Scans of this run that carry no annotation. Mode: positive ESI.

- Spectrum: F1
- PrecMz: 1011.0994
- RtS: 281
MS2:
522.286 100, 464.281 99, 482.292 43
523.288 34, 465.284 27, 500.300 16
462.266 16, 498.286 14, 480.276 13
483.297 12, 504.273 11, 466.282 10
516.296 9, 524.292 7, 501.302 7
999.616 7, 484.298 6, 1000.609 5
505.278 4, 463.268 4, 499.284 3
525.275 3, 1001.626 3, 486.280 3
523.183 3, 504.218 2
$$$$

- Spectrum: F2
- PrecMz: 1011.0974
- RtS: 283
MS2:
464.282 100, 522.285 92, 482.292 44
465.285 35, 523.285 25, 462.266 21
500.306 17, 480.279 17, 498.284 12
483.294 12, 504.271 12, 999.595 11
516.294 8, 501.313 8, 466.280 7
524.290 7, 1000.617 6, 481.274 5
484.294 5, 485.296 4, 500.228 3
486.269 3, 1001.609 3, 499.305 3
499.275 3, 467.274 3, 505.273 2
502.297 2, 517.292 2, 337.248 2
$$$$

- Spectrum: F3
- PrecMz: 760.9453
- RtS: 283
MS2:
464.280 100, 522.286 55, 465.284 31
504.272 24, 486.266 23, 523.293 20
466.283 13, 462.273 12, 482.299 12
487.272 9, 505.275 5, 524.280 5
482.250 5, 480.274 5, 148.006 5
464.139 4, 337.250 4, 483.302 4
339.267 3, 463.273 3, 302.146 3
201.155 3, 467.273 3, 161.137 3
215.182 2, 488.269 2, 516.284 2
482.212 2, 522.131 2
$$$$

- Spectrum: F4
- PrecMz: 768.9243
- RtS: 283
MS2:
464.279 100, 522.284 41, 465.285 33
504.273 21, 486.263 20, 523.275 14
462.272 8, 482.283 8, 544.271 7
465.243 7, 502.222 6, 524.276 6
464.159 6, 505.276 5, 487.258 5
466.281 5, 538.277 5, 545.262 4
520.261 3, 500.291 3, 483.284 3
215.184 3, 463.263 3, 161.122 3
243.213 2, 201.161 2, 216.193 2
203.139 2, 382.203 2, 523.206 2
354.166 2
$$$$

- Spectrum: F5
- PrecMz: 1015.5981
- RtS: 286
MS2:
464.280 100, 462.270 94, 480.275 43
465.284 25, 463.271 24, 498.289 23
522.283 19, 337.252 16, 481.275 14
482.294 13, 504.277 10, 523.290 9
466.288 9, 544.266 9, 486.270 7
516.299 6, 498.221 5, 499.274 5
339.263 4, 483.268 4, 500.294 4
462.139 4, 538.271 4, 517.296 4
505.279 3, 288.124 3, 397.309 3
1015.607 3, 483.299 3, 338.260 3
523.252 3, 314.136 3, 546.278 3
480.133 3, 463.150 3, 401.223 3
$$$$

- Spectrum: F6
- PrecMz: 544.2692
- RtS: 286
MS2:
544.269 100, 170.052 5, 443.313 4
542.242 3, 145.105 3, 201.169 3
330.982 3, 526.268 2, 213.164 2
191.061 2, 447.269 2, 538.271 2
397.304 2, 129.066 2, 225.166 2
540.232 2, 397.333 2, 166.029 2
181.071 2, 226.077 2, 238.097 2
$$$$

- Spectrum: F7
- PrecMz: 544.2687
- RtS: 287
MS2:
544.266 100, 462.321 5, 538.235 5
542.249 4, 210.146 2, 366.182 2
526.253 2, 213.169 2, 161.064 2
298.126 2, 522.190 2, 526.131 2
384.302 2, 541.259 2, 239.178 2
242.008 2, 461.238 2, 520.227 2
215.175 2, 244.026 2, 488.247 2
152.065 2, 185.117 2, 171.123 2
$$$$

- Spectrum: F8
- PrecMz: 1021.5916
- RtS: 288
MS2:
522.282 100, 523.282 30, 464.280 19
524.282 15, 1021.588 12, 401.228 11
482.284 11, 480.290 9, 463.267 9
500.305 8, 501.303 8, 504.258 8
465.285 6, 462.239 6, 499.254 5
466.280 5, 480.258 5, 486.267 5
498.281 4, 539.281 4, 498.308 4
481.253 4, 987.569 4, 502.331 4
523.157 4, 464.190 4, 505.292 4
481.300 4, 1006.584 4, 482.205 4
544.247 4, 283.106 4, 522.129 4
498.227 3, 538.276 3, 545.229 3
$$$$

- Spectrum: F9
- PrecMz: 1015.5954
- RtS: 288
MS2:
462.267 100, 464.278 44, 480.278 40
498.282 21, 465.289 19, 463.268 18
481.283 13, 466.239 12, 337.243 11
516.298 10, 522.288 8, 483.301 7
499.295 7, 462.153 6, 500.298 6
504.269 6, 464.189 5, 486.268 5
337.201 5, 465.243 5, 544.276 5
338.269 5, 482.279 5, 517.302 4
104.033 4, 498.231 4, 463.108 4
480.197 3, 319.239 3, 321.257 3
341.119 3, 538.297 3, 560.250 3
457.175 3, 466.297 3, 487.210 3
$$$$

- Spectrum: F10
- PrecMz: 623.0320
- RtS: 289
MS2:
540.006 100, 623.033 99, 477.991 43
558.017 34, 393.970 23, 475.993 22
455.985 18, 415.976 16, 413.976 13
541.007 13, 331.952 11, 351.962 9
289.943 8, 329.956 7, 353.955 7
457.982 6, 478.987 5, 333.945 5
352.945 5, 204.977 5, 395.960 4
332.942 4, 373.961 4, 559.021 4
391.972 4, 291.938 4, 416.958 4
290.926 4, 269.940 4, 274.931 4
349.965 4, 411.978 3, 354.946 3
$$$$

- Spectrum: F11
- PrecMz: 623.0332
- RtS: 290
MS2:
540.006 100, 623.031 92, 477.990 43
558.016 38, 393.969 26, 455.988 24
475.995 23, 415.972 15, 541.011 15
413.971 12, 331.955 12, 351.960 10
289.946 8, 457.985 7, 353.952 7
373.966 6, 290.925 5, 287.947 5
478.982 5, 329.961 5, 559.023 4
395.969 4, 333.947 4, 269.939 4
352.948 4, 247.935 4, 349.959 4
391.976 3, 416.957 3, 291.933 3
245.937 3, 354.943 3
$$$$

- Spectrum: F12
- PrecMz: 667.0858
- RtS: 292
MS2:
622.035 100, 623.032 16, 540.015 11
621.924 9, 477.985 8, 539.974 7
571.232 5, 95.017 4, 343.186 4
589.276 4, 507.244 4, 591.289 4
349.205 4, 589.071 4, 621.877 4
554.243 4, 393.955 3, 324.291 3
515.943 3, 601.991 3, 479.292 3
$$$$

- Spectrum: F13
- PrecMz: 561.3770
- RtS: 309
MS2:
141.020 100, 385.335 46, 135.116 35
257.226 34, 175.150 28, 131.043 24
201.152 24, 291.175 24, 203.176 24
309.191 24, 109.097 22, 121.098 21
163.148 21, 328.228 21, 149.138 19
245.013 19, 186.127 19, 145.051 18
223.188 18, 151.075 17, 206.097 17
226.060 16, 140.997 16, 184.210 16
207.169 16, 237.215 16, 107.085 15
221.190 15, 261.220 15, 438.301 15
$$$$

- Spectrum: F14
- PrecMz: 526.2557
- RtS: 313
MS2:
526.254 100, 145.100 9, 445.319 7
364.285 7, 331.238 6, 351.247 6
471.342 5, 286.107 5, 342.182 5
150.002 5, 431.313 5, 477.257 5
505.147 5, 134.982 5, 255.223 5
357.250 5
$$$$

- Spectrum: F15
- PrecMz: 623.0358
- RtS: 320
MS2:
540.008 100, 623.034 79, 477.989 35
558.018 34, 393.971 24, 475.995 20
413.976 18, 455.990 18, 331.951 15
415.971 13, 541.012 12, 351.962 9
457.981 8, 291.939 7, 289.939 7
353.954 7, 269.940 6, 290.927 5
395.967 5, 333.945 4, 373.961 4
125.989 4, 479.000 4, 274.931 4
287.945 4, 414.963 4, 411.979 4
539.867 4, 371.970 4, 267.943 4
245.936 4, 247.934 3, 290.014 3
292.925 3, 456.985 3, 391.973 3
$$$$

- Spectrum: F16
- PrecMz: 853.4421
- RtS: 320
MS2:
799.398 100, 297.122 86, 581.236 67
781.397 49, 782.400 46, 800.418 44
580.227 43, 567.215 35, 593.235 28
594.231 23, 297.085 20, 582.242 17
580.182 16, 583.234 16, 298.121 16
568.228 16, 569.229 15, 801.422 13
581.171 13, 665.267 11, 799.224 10
598.231 9, 782.309 8, 586.257 8
623.261 8, 231.176 8, 560.244 8
666.281 7, 771.417 7, 675.323 7
432.268 7, 598.281 7, 624.259 7
633.258 7, 817.334 7, 525.189 7
$$$$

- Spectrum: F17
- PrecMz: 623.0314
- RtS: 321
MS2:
540.004 100, 623.033 83, 477.988 42
558.015 33, 393.971 26, 475.995 20
415.974 18, 455.985 15, 413.976 13
331.960 11, 541.008 10, 351.961 8
289.941 8, 457.988 8, 353.958 6
333.954 6, 329.956 5, 269.938 5
478.976 5, 395.972 5, 287.949 5
245.942 4, 373.972 4, 291.934 4
559.026 4, 309.944 4, 391.979 4
476.992 4, 416.964 3, 557.920 3
371.968 3, 354.943 3
$$$$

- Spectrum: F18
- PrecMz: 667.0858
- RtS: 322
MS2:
622.025 100, 623.026 24, 165.096 12
165.071 9, 540.010 9, 477.999 8
598.352 6, 438.198 6, 437.186 6
125.127 5, 238.808 5, 447.112 5
621.845 4, 408.169 4, 560.266 4
589.269 4
$$$$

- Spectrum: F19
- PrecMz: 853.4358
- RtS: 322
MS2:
437.194 100, 438.192 23, 799.401 14
799.432 14, 581.221 9, 439.192 9
297.127 9, 437.106 7, 598.254 6
800.397 6, 593.234 6, 580.237 5
438.237 5, 799.330 5, 781.361 5
783.413 4, 782.386 4, 799.141 4
560.252 4, 567.234 4, 508.148 4
701.310 4, 437.813 4, 712.325 4
659.281 3, 781.412 3, 568.201 3
660.347 3, 453.140 3, 554.242 3
$$$$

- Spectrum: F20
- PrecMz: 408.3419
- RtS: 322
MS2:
179.143 100, 363.285 20, 180.145 16
345.266 6, 145.095 4, 364.295 4
167.127 3, 191.173 3, 180.112 3
123.123 3, 285.117 3, 147.075 3
231.205 3, 212.025 2, 139.035 2
169.027 2, 183.112 2, 222.152 2
341.242 2, 213.121 2
$$$$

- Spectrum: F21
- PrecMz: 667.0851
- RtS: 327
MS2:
622.029 100, 621.940 14, 623.032 13
475.997 8, 622.975 8, 554.237 7
477.989 6, 628.351 6, 558.019 6
560.237 5, 613.014 5, 164.001 5
174.042 4, 650.191 4, 395.084 4
$$$$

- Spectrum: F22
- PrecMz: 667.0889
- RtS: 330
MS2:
622.028 100, 623.039 16, 612.205 10
104.104 9, 560.260 8, 557.987 7
539.972 7, 558.021 6, 325.142 6
576.239 6, 157.148 5, 275.040 5
359.086 5, 170.084 5, 299.088 5
589.231 5
$$$$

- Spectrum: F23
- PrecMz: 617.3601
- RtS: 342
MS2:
540.008 100, 217.030 55, 199.022 41
441.318 34, 560.259 32, 557.981 31
539.953 29, 443.352 28, 477.996 28
477.974 22, 383.333 21, 617.354 20
331.952 20, 455.998 18, 442.338 17
393.946 17, 415.977 17, 275.079 15
475.992 15, 539.888 14, 413.981 14
231.137 13, 572.265 13, 353.965 13
354.990 13, 196.173 12, 202.028 12
560.165 12, 424.332 12, 436.456 12
458.002 12, 107.067 12, 234.930 12
245.942 12, 561.342 12, 556.232 11
$$$$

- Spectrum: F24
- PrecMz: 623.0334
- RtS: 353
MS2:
540.007 100, 623.034 86, 477.990 34
558.020 27, 475.992 24, 393.975 19
455.988 16, 413.972 15, 541.009 14
415.979 12, 331.953 11, 457.986 7
125.994 7, 289.939 6, 165.090 6
353.951 6, 391.971 5, 478.994 5
411.979 5, 269.936 5, 352.951 5
351.954 5, 291.942 5, 349.967 5
333.949 4, 395.962 4, 290.933 4
416.955 4, 204.975 4, 248.980 4
309.950 4, 332.942 4, 456.992 3
329.956 3, 373.967 3, 354.939 3
$$$$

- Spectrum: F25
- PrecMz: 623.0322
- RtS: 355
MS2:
540.005 100, 623.031 75, 477.986 34
558.017 34, 393.968 22, 475.992 22
455.986 17, 413.973 15, 415.965 12
331.955 11, 541.014 11, 289.946 8
351.958 7, 329.959 7, 371.957 6
559.025 5, 290.925 5, 457.987 5
353.958 5, 478.991 5, 373.962 5
291.940 5, 395.962 5, 287.943 4
394.977 4, 391.971 4, 270.982 4
411.988 3, 354.950 3, 248.978 3
274.935 3, 455.939 3, 269.934 3
288.931 3, 495.998 3
$$$$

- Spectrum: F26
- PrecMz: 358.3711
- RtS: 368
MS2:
358.368 100, 340.354 14, 133.068 9
341.356 7, 151.080 7, 106.086 7
241.068 6, 202.131 5
$$$$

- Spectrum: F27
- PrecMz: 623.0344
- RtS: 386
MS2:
540.007 100, 623.031 85, 477.987 35
558.019 34, 475.997 26, 393.971 19
455.986 17, 415.972 16, 413.975 15
331.954 13, 541.003 11, 351.964 8
559.021 7, 291.940 6, 478.985 6
329.959 6, 289.944 6, 457.971 6
311.947 5, 290.930 5, 245.938 4
267.943 4, 353.956 4, 351.924 4
476.993 4, 349.962 4, 288.929 4
125.996 4, 269.945 4, 287.940 4
165.094 4, 354.946 3, 274.930 3
411.972 3, 373.956 3, 204.972 3
$$$$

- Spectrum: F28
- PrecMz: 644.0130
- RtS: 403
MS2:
469.363 100, 470.372 32, 165.095 13
199.027 10, 469.229 8, 180.999 7
157.015 7, 217.031 7, 526.262 7
470.314 6, 468.319 6, 336.096 6
429.182 6, 484.358 6, 525.133 5
$$$$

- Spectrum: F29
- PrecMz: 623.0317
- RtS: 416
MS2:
540.005 100, 623.029 82, 184.073 62
477.984 40, 558.011 40, 393.967 30
475.993 28, 413.976 19, 415.968 18
351.959 16, 331.953 15, 455.983 15
541.002 11, 185.079 11, 289.945 10
457.981 9, 287.947 8, 290.924 7
478.982 7, 353.958 7, 395.963 6
309.948 6, 329.968 6, 352.946 6
373.958 6, 333.960 6, 269.928 5
245.935 5, 291.943 5, 248.986 4
292.928 4, 125.990 4, 204.976 4
212.910 4, 416.953 4, 559.023 4
$$$$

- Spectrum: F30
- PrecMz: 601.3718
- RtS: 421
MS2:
425.340 100, 217.033 90, 601.371 55
199.021 33, 426.342 27, 367.341 12
425.257 9, 218.029 7, 347.193 6
407.332 6, 175.145 5, 193.190 4
426.156 4, 199.146 4, 181.013 4
409.330 4, 219.210 4, 427.335 4
162.054 3, 368.323 3, 104.110 3
348.193 3, 408.323 3, 369.340 3
367.267 3, 119.052 3, 200.026 3
213.169 3, 186.051 3, 235.048 2
288.265 2, 161.151 2, 219.027 2
134.978 2, 139.039 2
$$$$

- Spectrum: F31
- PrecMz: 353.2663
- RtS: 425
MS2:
184.073 100, 264.268 64, 125.000 18
265.267 11, 185.079 6, 256.264 5
98.982 4, 104.105 3, 277.111 2
123.106 2, 256.238 2
$$$$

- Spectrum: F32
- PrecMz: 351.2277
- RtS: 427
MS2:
184.074 100, 264.269 47, 125.002 17
265.266 7, 185.061 7, 184.029 6
124.983 5, 266.272 4, 178.997 4
256.241 4
$$$$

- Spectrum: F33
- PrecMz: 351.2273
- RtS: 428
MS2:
184.074 100, 264.270 46, 265.282 13
184.041 9, 256.271 8, 118.070 7
264.208 6, 126.004 5
$$$$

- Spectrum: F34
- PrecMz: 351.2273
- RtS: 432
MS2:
184.075 100, 264.270 45, 125.002 38
265.275 21, 184.018 6, 98.992 5
$$$$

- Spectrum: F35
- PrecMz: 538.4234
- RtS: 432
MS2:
104.109 100, 184.074 95, 125.002 13
484.241 6, 105.113 6, 104.076 6
503.259 4
$$$$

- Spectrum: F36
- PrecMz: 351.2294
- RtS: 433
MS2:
184.074 100, 264.268 48, 125.001 16
265.271 16, 186.077 4, 105.076 3
266.273 3, 185.085 3, 349.194 2
98.990 2, 256.266 2
$$$$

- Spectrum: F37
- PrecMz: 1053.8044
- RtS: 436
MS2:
725.559 100, 666.479 54, 726.550 47
667.486 25, 542.477 19, 727.563 13
543.495 11, 721.453 9, 668.492 8
375.221 7, 727.456 7, 543.436 7
666.379 6, 726.447 6, 542.417 6
725.343 5, 667.435 5, 184.059 5
146.995 4, 667.306 4
$$$$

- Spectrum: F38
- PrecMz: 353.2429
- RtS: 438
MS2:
184.074 100, 264.269 45, 265.270 13
125.001 11, 185.073 7, 264.203 3
351.230 3, 256.248 2, 124.895 2
$$$$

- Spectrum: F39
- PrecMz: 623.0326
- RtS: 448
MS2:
540.004 100, 623.029 77, 477.990 50
558.020 28, 393.968 23, 475.994 22
455.986 21, 413.971 17, 415.971 15
541.003 14, 331.952 10, 289.939 9
291.937 8, 351.960 7, 457.980 7
287.953 6, 478.978 6, 456.990 5
352.943 5, 353.949 5, 416.961 5
395.970 5, 269.929 5, 414.970 5
416.935 4, 184.073 4, 371.964 4
290.925 4, 539.873 4, 292.926 4
373.969 4, 433.983 4, 204.975 4
411.985 4, 271.938 4, 557.954 4
$$$$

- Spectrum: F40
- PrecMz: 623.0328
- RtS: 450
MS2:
623.034 100, 540.007 97, 477.992 49
558.015 31, 475.993 26, 393.968 24
455.986 21, 415.970 18, 413.974 18
331.952 17, 540.988 10, 541.012 10
351.956 9, 457.986 8, 125.995 8
287.945 8, 289.944 7, 204.977 7
391.981 7, 291.935 6, 478.990 6
269.930 5, 395.952 5, 558.991 5
290.935 5, 292.927 5, 559.030 5
349.962 5, 373.963 5, 267.939 5
354.928 5, 414.956 5, 333.938 5
475.940 5, 557.866 5, 416.963 4
$$$$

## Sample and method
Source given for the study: animalia
Acquired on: maXis
Preparation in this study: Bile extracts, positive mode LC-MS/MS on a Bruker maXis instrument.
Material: bile
Method: positive mode LC-MS/MS, maXis
Project: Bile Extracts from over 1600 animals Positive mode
